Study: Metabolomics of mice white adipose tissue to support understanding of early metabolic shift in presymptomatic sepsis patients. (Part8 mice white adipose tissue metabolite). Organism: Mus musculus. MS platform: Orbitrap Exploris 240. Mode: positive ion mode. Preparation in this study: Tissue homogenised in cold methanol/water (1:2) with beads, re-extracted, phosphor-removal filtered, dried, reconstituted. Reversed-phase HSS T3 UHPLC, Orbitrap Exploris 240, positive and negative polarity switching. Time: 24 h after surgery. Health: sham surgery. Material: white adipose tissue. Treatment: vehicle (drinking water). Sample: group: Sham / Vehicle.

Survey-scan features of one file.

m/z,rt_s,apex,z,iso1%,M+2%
600.859,392,7.9e5,-,-,-
174.149,392,6.9e5,-,-,-
487.324,392,6.7e5,-,-,-
243.170,392,5.0e5,-,-,-
636.358,392,4.9e5,3,92,-
600.608,392,4.8e5,2,81,-
506.315,392,4.7e5,-,-,-
166.086,392,3.9e5,-,-,-
409.242,392,3.5e5,-,-,-
666.430,392,3.3e5,-,-,-
72.081,392,3.2e5,-,-,-
800.477,392,2.8e5,3,142,-
658.012,392,2.6e5,3,68,-
601.361,392,2.5e5,-,-,-
493.761,392,2.1e5,-,-,-
297.191,392,1.8e5,-,-,-
637.360,392,1.6e5,-,-,-
392.185,392,1.5e5,-,-,-
644.350,392,9.2e4,-,-,-
702.373,392,1.0e6,2,70,-
791.147,392,7.5e5,2,125,-
154.123,392,3.9e5,-,-,-
671.382,392,3.8e5,2,57,-
172.133,392,2.3e5,-,-,-
682.380,392,2.2e5,-,-,-
717.900,392,1.9e5,-,-,-
633.321,392,1.9e5,-,-,-
360.213,392,1.8e5,-,-,-
633.119,392,1.8e5,-,-,-
366.202,392,1.7e5,-,-,-
682.130,392,1.7e5,-,-,-
491.252,392,1.4e5,-,-,-
594.312,392,1.3e5,-,-,-
578.952,392,1.3e5,3,133,-
99.044,392,1.3e5,-,-,-
581.324,392,1.1e5,-,-,-
781.083,392,1.0e5,-,-,-
185.128,392,9.3e4,-,-,-
408.213,393,3.5e5,-,-,-
418.265,393,1.8e5,-,-,-
